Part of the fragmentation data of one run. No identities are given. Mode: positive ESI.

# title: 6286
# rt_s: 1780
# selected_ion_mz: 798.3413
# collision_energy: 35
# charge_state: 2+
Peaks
717.119|100, 701.207|30, 782.226|24, 640.786|22
685.167|17, 624.751|11, 720.714|11, 766.143|10
655.486|7, 708.279|7, 753.278|6, 736.704|5
579.409|5, 703.381|5, 645.071|4, 656.124|4
689.752|4, 492.131|4, 1268.327|3, 692.259|3

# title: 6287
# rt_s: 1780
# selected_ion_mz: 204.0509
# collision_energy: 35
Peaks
176.017|100, 177.137|63, 169.197|26, 194.112|21
158.091|21, 174.219|15, 163.071|15, 179.024|15
140.104|14, 168.193|14, 159.893|13, 132.998|11
187.081|10, 186.184|10, 188.188|8, 192.033|6
145.060|5, 162.041|4, 126.149|4, 147.155|4

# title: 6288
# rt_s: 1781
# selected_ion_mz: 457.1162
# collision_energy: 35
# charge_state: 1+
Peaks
441.878|100, 320.869|60, 413.093|44, 441.081|39
336.035|37, 260.873|33, 397.002|17, 289.175|16
439.060|13, 424.286|11, 243.069|11, 371.163|9
174.903|9, 410.974|9, 334.916|8, 438.367|7
217.022|6, 366.967|6, 396.372|6, 294.874|5
384.876|5, 295.987|4

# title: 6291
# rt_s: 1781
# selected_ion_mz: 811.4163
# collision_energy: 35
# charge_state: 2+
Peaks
736.626|100, 680.089|45, 788.161|16, 737.551|14
722.669|14, 1164.600|13, 666.029|11, 681.035|10
1165.531|9, 801.727|7, 793.133|7, 1065.444|6
789.138|6, 1221.595|5, 994.448|5, 727.738|4
1066.532|4, 1222.616|4, 723.525|3

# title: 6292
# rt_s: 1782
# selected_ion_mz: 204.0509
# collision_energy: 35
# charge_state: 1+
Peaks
176.116|100, 177.158|69, 165.942|24, 194.096|21
160.102|20, 159.134|18, 168.996|12, 187.989|11
140.146|11, 161.081|8, 138.107|8, 167.875|8
162.958|8, 201.044|6, 179.148|5, 165.066|5
81.092|4, 187.142|4

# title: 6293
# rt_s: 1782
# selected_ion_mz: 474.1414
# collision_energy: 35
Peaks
433.113|100, 427.924|19, 386.102|10, 458.122|8
456.155|7, 309.883|6, 387.047|6, 459.044|5
441.436|5, 465.297|5, 368.244|5, 455.257|4
311.033|4, 312.105|4, 442.305|3

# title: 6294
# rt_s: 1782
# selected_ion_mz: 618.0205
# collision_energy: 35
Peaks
455.795|100, 440.824|41, 334.972|11, 384.869|4

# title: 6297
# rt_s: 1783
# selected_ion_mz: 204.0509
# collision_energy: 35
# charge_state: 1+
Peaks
175.974|100, 183.145|73, 177.062|41, 159.168|39
189.003|30, 132.147|24, 194.843|24, 140.063|16
178.970|15, 174.090|14, 162.031|11, 186.017|10
159.974|9, 168.059|9, 107.144|8, 161.035|7
142.908|7, 114.076|5, 192.046|4, 137.966|4

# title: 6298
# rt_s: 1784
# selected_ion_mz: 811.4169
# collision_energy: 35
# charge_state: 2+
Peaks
736.309|100, 680.123|95, 736.917|90, 737.614|33
788.098|33, 722.663|32, 1164.557|30, 1165.516|18
801.730|16, 793.209|15, 681.037|15, 665.862|14
1221.563|13, 1065.458|13, 666.534|12, 727.798|10
789.087|10, 1066.458|10, 994.436|9, 723.391|9
1166.607|8, 1222.551|6

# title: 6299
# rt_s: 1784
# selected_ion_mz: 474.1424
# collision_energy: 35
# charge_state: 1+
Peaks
432.998|100, 428.055|7, 455.242|5, 457.984|4
310.028|3

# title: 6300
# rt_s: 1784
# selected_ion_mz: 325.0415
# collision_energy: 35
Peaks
268.178|100, 269.155|8, 212.166|4

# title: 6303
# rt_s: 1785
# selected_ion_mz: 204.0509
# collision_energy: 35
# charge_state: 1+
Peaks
183.101|100, 177.034|86, 176.139|68, 194.204|66
159.965|56, 168.059|28, 165.996|23, 189.109|18
133.995|18, 159.173|16, 158.053|15, 163.054|13
138.077|13, 175.179|12, 161.131|10, 139.105|6
185.816|6, 140.040|6, 121.160|6, 126.090|5
185.084|4, 148.155|4

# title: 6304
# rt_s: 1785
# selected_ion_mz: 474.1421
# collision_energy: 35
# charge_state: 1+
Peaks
432.933|100, 428.087|14

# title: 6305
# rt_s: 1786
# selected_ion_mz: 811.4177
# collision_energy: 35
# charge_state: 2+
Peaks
736.580|100, 680.078|48, 788.139|18, 1164.544|17
737.500|16, 681.046|13, 723.081|13, 722.395|9
1165.597|9, 793.214|8, 665.799|8, 1065.497|8
801.758|7, 666.509|7, 1221.564|6, 794.137|5
1066.457|5, 994.419|5, 1222.543|5, 727.701|4
789.129|4, 308.259|3

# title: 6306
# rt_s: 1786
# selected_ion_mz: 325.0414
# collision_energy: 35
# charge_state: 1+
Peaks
268.167|100, 269.261|15, 212.108|4

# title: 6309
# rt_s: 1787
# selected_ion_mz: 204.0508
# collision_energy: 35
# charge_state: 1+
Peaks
175.953|100, 177.041|99, 183.119|40, 138.101|38
185.902|30, 169.112|23, 180.880|20, 158.101|14
189.178|13, 113.982|11, 159.126|10, 187.059|10
159.973|7, 162.985|7, 118.029|6, 169.986|6
144.993|6, 140.113|4, 128.083|3

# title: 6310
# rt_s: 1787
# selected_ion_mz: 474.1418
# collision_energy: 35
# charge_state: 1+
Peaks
432.943|100, 428.002|8

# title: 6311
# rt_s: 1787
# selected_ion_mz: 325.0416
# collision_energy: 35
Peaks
268.190|100, 269.264|14, 212.055|3

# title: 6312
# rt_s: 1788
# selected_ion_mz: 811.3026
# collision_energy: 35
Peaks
736.560|100, 680.064|50, 737.429|16, 681.016|14
788.601|14, 723.278|13, 722.588|12, 665.804|10
787.858|9, 793.551|7, 666.438|7, 801.688|5
308.164|4, 727.684|4

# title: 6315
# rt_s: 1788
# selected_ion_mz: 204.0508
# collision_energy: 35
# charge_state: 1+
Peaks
176.171|100, 177.139|78, 183.043|47, 140.008|39
147.097|35, 168.143|31, 166.146|28, 185.960|23
169.132|21, 195.999|20, 201.048|13, 148.924|13
138.981|12, 162.115|11, 161.105|10, 167.213|9
163.037|9, 144.151|7, 191.931|6, 146.077|5
196.950|4, 141.993|3

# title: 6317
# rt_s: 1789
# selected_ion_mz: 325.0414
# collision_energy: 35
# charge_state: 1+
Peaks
268.170|100, 269.166|9, 212.184|3

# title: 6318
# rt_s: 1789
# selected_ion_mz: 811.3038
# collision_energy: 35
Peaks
736.340|100, 736.978|93, 680.635|61, 679.873|50
788.073|35, 723.006|27, 665.838|19, 801.649|12
727.707|11, 793.652|11, 722.345|9, 789.048|9
737.989|7, 724.984|7, 666.820|6, 792.769|6
308.244|5, 626.356|4, 456.270|4, 538.395|4
780.462|4, 555.320|3

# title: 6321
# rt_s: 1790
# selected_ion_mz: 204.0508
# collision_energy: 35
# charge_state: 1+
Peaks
176.214|100, 195.821|45, 162.974|43, 172.963|41
177.109|40, 191.882|36, 167.092|32, 138.137|32
173.932|30, 166.208|22, 180.860|20, 169.185|19
183.053|14, 189.818|12, 161.080|10, 139.078|6
183.967|6

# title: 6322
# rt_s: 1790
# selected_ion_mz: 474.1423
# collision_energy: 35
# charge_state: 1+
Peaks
433.020|100, 428.095|10, 459.059|4, 427.456|4

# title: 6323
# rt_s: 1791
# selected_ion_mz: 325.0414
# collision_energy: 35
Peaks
268.142|100, 269.136|13

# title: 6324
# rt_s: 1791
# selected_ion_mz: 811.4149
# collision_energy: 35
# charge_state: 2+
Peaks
736.547|100, 680.095|58, 788.146|17, 1164.525|17
737.373|16, 666.047|15, 1165.490|11, 722.428|11
723.037|9, 681.096|8, 1221.541|7, 1065.481|7
801.714|6, 793.180|6, 1066.471|5, 728.101|5
994.404|4, 1222.619|4, 788.952|4, 1166.539|3
308.234|3

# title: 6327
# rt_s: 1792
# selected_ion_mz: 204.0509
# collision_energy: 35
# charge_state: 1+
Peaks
176.123|100, 177.166|78, 162.180|36, 183.128|30
166.978|19, 167.839|16, 180.827|14, 194.970|13
172.148|10, 174.070|10, 142.165|9, 194.173|9
162.915|8, 119.086|8, 187.225|8, 138.053|7
139.841|6, 189.090|6, 170.167|5

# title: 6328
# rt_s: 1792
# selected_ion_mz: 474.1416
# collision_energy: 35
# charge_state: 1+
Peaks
432.994|100, 427.994|20, 456.108|13, 309.891|8
455.136|7, 458.007|7, 385.981|6, 387.086|6
311.971|6, 384.987|5, 458.838|4, 352.250|4
388.180|3

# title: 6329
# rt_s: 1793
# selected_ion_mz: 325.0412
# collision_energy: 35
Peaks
268.164|100, 269.259|11, 212.132|4

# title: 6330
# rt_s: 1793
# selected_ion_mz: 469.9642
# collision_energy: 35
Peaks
307.836|100, 162.056|5

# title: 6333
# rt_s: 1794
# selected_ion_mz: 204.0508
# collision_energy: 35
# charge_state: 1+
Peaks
176.015|100, 177.046|53, 137.927|35, 186.100|26
195.084|24, 160.147|22, 162.052|21, 183.112|19
189.146|19, 163.001|19, 166.010|15, 168.140|14
161.204|11, 126.042|11, 188.229|10, 139.956|10
185.055|7, 158.139|6, 131.948|5, 134.150|4
187.063|4

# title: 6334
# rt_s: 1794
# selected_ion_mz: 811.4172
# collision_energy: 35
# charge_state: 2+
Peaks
736.280|100, 737.026|94, 680.512|52, 679.787|46
788.129|29, 1164.562|28, 666.061|22, 722.614|21
1165.576|16, 793.294|13, 1065.535|13, 801.757|11
1221.570|11, 794.248|10, 1222.582|8, 994.518|8
789.064|8, 681.529|6, 1066.545|6, 737.978|6
728.153|5, 1166.553|5

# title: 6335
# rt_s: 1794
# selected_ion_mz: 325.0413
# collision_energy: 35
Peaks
268.196|100, 269.201|16, 279.038|7, 308.837|3

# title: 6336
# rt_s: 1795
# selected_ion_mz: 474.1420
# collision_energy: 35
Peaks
433.075|100, 428.132|34, 386.103|33, 309.948|31
385.385|26, 456.225|23, 387.004|19, 458.149|18
312.024|16, 443.093|13, 309.211|11, 457.350|10
459.058|10, 368.855|9, 311.283|9, 381.161|8
455.536|7, 359.287|7, 446.098|7, 307.843|6
388.214|6, 415.730|6

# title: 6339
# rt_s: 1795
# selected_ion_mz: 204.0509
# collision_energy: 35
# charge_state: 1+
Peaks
176.107|100, 180.876|53, 177.039|43, 174.163|32
186.147|22, 148.122|18, 168.128|16, 179.083|15
191.851|14, 138.173|12, 175.084|10, 187.208|10
161.050|9, 185.033|9, 160.176|8, 169.183|8
156.187|6, 140.137|6, 129.978|5, 156.988|5
163.112|5, 167.020|4

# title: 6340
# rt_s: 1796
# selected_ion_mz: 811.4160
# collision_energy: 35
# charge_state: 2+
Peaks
736.590|100, 680.100|49, 737.512|20, 1164.455|17
788.564|12, 1165.562|10, 723.118|9, 787.914|9
681.058|8, 665.841|8, 793.199|8, 1065.474|7
801.706|7, 1221.581|7, 666.571|6, 722.328|5
727.744|5, 1066.599|5, 1222.630|4, 994.479|4
1166.617|3

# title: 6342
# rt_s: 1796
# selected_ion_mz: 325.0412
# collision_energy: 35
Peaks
268.185|100, 269.265|10, 279.052|8, 212.117|3

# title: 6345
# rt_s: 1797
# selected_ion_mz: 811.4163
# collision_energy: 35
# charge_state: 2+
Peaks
736.573|100, 680.528|27, 679.787|23, 737.511|20
788.057|15, 1164.542|15, 666.071|13, 722.596|11
1165.561|9, 1065.433|7, 801.762|6, 1221.529|6
793.211|5, 789.025|5, 793.999|5, 1222.562|4
1066.534|4, 994.501|4, 1166.530|4, 728.080|3

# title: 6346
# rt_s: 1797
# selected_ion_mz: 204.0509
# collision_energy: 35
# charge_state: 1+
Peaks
176.097|100, 176.981|61, 162.072|59, 182.951|53
191.986|38, 163.034|36, 180.846|31, 179.032|29
183.812|28, 161.064|24, 168.973|24, 196.016|22
193.029|21, 166.100|20, 168.033|19, 187.911|18
185.828|17, 194.034|17, 158.071|13, 131.894|10
100.027|9, 187.163|8

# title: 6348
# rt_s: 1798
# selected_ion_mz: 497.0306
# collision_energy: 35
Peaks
478.881|100, 455.967|64, 481.540|35, 480.300|24
452.797|18, 436.414|15, 476.534|13, 468.181|12
333.304|12, 450.894|11, 414.154|11, 375.019|11
390.451|10, 421.262|10, 464.875|10, 415.660|9
432.924|9, 418.864|9, 290.200|9, 383.310|9
434.695|8, 450.128|8

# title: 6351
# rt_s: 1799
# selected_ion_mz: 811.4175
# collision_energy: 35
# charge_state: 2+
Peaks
736.547|100, 680.088|54, 737.457|20, 1164.523|19
788.560|14, 787.819|12, 1165.573|10, 681.011|9
723.096|9, 1221.571|9, 666.506|8, 665.826|7
722.390|7, 1065.522|7, 727.703|7, 793.152|7
801.666|6, 1066.582|6, 994.456|5, 1222.601|4
794.132|4, 1166.612|4

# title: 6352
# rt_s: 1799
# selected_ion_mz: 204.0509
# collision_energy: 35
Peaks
177.091|100, 176.133|69, 183.019|59, 191.983|35
173.955|30, 159.846|28, 175.187|22, 124.996|18
144.041|18, 192.962|18, 186.058|16, 194.004|13
137.925|12, 158.024|12, 169.112|10, 183.906|9
178.068|8, 130.033|8, 132.954|7, 172.059|7
79.050|7, 115.147|6

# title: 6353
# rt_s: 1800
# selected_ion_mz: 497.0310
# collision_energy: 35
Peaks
479.163|100, 455.952|40, 478.543|39, 480.196|30
482.066|27, 453.103|25, 334.931|21, 487.864|18
464.681|14, 405.101|14, 425.053|14, 487.195|12
444.242|11, 437.433|10, 469.089|9, 430.203|9
295.226|8, 363.051|8, 454.992|8, 454.052|8
374.224|8, 427.017|8

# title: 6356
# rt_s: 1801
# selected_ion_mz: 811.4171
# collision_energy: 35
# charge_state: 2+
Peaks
736.366|100, 737.081|91, 680.615|52, 679.787|41
788.133|32, 1164.592|24, 722.609|16, 1165.565|15
793.506|15, 666.531|11, 1221.594|11, 1065.459|11
665.834|10, 801.763|9, 727.895|8, 1066.491|7
789.135|5, 1222.570|5, 1166.571|5, 792.798|5
994.467|5, 308.301|4

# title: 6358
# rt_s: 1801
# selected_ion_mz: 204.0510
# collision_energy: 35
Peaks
176.093|100, 176.992|95, 163.127|37, 191.944|24
134.111|14, 162.084|14, 186.211|12, 147.033|10
164.009|10, 189.974|8, 169.108|8, 132.049|7
179.159|7, 113.963|6, 159.958|5, 165.992|4
72.097|4, 136.012|4, 139.069|3, 121.949|3

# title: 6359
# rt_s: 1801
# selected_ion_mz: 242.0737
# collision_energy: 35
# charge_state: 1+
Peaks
224.135|100, 201.013|52, 219.802|29, 222.895|28
204.092|21, 205.977|21, 196.047|20, 157.957|20
100.080|20, 183.821|20, 233.114|16, 214.131|14
165.998|11, 154.801|10, 144.082|10, 180.198|10
227.252|9, 119.109|7, 137.134|6, 87.987|6
126.087|6, 174.199|5

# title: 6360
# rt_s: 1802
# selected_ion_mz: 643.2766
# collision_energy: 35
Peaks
522.190|100, 625.015|6, 478.230|5, 520.220|4
611.267|3

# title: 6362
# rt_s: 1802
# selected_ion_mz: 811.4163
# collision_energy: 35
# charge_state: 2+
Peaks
736.585|100, 679.888|33, 680.541|25, 737.490|18
1164.536|16, 722.577|11, 787.814|11, 1165.600|9
788.565|9, 666.487|8, 665.826|7, 1065.471|7
801.756|7, 1221.553|5, 1066.509|5, 793.113|5
727.765|4, 794.017|4, 994.418|4, 1222.618|4

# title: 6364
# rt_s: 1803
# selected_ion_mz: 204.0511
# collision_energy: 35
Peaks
177.019|100, 175.990|44, 168.062|40, 189.139|26
166.072|22, 174.219|18, 163.143|14, 166.952|14
140.024|14, 196.130|13, 193.814|13, 138.029|12
131.891|9, 70.882|8, 160.046|8, 161.007|8
88.953|6, 119.130|5, 148.899|5, 119.944|5
146.970|4, 139.101|4

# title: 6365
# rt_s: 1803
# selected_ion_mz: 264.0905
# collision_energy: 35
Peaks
249.021|100, 218.037|14, 246.287|4, 260.005|4
235.874|4, 250.999|3

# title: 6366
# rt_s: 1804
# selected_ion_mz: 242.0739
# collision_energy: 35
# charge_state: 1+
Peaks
204.052|100, 208.050|50, 224.053|40, 232.741|40
224.861|35, 185.973|33, 218.935|33, 163.090|33
200.963|33, 182.034|27, 196.219|23, 213.916|19
148.105|17, 211.936|16, 164.014|16, 161.097|15
234.122|14, 204.801|14, 109.048|13, 88.086|13
188.013|10, 139.104|10

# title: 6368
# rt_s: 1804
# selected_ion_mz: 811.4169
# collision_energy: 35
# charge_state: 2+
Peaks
736.595|100, 680.077|47, 1164.471|14, 737.565|13
788.527|12, 787.843|9, 680.999|9, 1165.555|9
665.787|8, 722.426|8, 1221.602|7, 801.676|7
1065.528|6, 666.499|6, 793.230|6, 723.098|6
1222.597|5, 728.033|5, 1066.512|4, 994.461|3

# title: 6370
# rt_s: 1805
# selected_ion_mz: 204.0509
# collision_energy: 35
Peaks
176.084|100, 177.072|51, 188.977|18, 163.207|16
185.228|14, 140.019|14, 193.993|11, 167.163|11
183.221|10, 168.063|10, 160.050|9, 169.083|9
188.150|8, 166.082|8, 197.167|7, 118.983|6
178.218|6, 174.010|6, 130.167|5, 137.983|4

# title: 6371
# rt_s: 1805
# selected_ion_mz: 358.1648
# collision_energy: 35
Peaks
191.061|100

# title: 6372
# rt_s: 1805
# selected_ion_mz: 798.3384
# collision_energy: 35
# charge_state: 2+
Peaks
717.158|100, 782.077|75, 701.285|32, 766.217|23
492.104|21, 685.258|20, 757.367|16, 919.394|12
720.853|12, 655.651|11, 748.388|10, 645.185|10
782.800|9, 1104.400|8, 480.113|8, 1077.280|8
779.312|7, 763.626|7, 736.815|7, 604.006|7
942.041|6, 493.428|6

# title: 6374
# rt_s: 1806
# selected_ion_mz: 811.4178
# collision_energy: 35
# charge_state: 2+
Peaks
736.590|100, 680.058|48, 737.485|16, 1164.539|16
787.896|11, 681.004|11, 788.607|11, 1165.561|9
666.532|8, 722.356|7, 665.790|7, 723.103|7
1065.500|7, 1221.646|6, 793.200|6, 794.100|5
727.678|5, 1222.624|4, 802.012|4, 1066.480|4

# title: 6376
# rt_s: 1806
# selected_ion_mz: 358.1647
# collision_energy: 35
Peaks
191.075|100

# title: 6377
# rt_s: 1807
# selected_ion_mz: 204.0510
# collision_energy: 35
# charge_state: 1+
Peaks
176.015|100, 189.170|35, 177.021|35, 194.992|16
163.034|15, 169.155|13, 160.177|12, 183.225|12
140.147|11, 168.170|11, 147.172|10, 148.132|10
158.120|10, 162.101|7, 146.055|7, 171.975|6
156.197|6, 129.947|6, 180.949|4

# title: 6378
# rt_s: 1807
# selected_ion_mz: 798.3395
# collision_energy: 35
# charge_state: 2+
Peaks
717.260|100, 782.238|65, 701.179|42, 766.128|33
757.181|29, 492.214|28, 951.138|26, 645.139|25
780.309|23, 764.264|20, 721.199|20, 767.131|17
942.293|16, 919.512|15, 1103.957|14, 327.350|12
918.850|11, 739.264|11, 647.887|11, 480.321|11
608.596|10, 656.638|9

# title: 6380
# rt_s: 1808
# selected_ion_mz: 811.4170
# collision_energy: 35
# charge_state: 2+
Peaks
736.597|100, 680.128|53, 737.481|21, 788.129|20
1164.570|16, 1165.567|15, 722.639|14, 665.979|13
793.681|10, 681.052|8, 801.769|8, 1065.516|7
1221.461|7, 1222.549|6, 1066.585|5, 789.058|5
723.488|4, 994.410|4, 1166.632|3, 728.648|3

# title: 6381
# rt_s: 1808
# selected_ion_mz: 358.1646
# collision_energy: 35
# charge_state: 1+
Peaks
191.081|100

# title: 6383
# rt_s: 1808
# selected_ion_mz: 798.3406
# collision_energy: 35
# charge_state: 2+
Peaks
701.332|100, 717.267|78, 782.213|75, 782.831|61
766.547|46, 492.181|35, 645.019|30, 717.889|29
951.269|23, 685.613|22, 757.161|16, 768.295|10
773.376|10, 720.521|10, 919.204|9, 613.232|9
480.241|8, 942.131|8, 952.235|7, 780.317|7
655.677|7, 1076.401|7

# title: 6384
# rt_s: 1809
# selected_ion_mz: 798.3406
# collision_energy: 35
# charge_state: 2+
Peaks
717.115|100, 701.177|90, 782.044|85, 645.103|43
951.230|35, 492.253|32, 766.244|31, 773.134|28
1104.378|27, 767.027|26, 783.608|24, 782.855|20
672.330|15, 780.244|15, 596.361|13, 765.509|12
753.081|11, 919.450|11, 717.822|10, 685.334|10
640.886|10, 950.322|10

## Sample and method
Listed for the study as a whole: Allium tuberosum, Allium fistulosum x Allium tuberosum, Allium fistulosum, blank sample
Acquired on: LTQ-FT (Thermo Fisher Scientific)
Sample: cultivar: Nakamidori; organism: Allium fistulosum x Allium tuberosum; tissue: leaf
Title: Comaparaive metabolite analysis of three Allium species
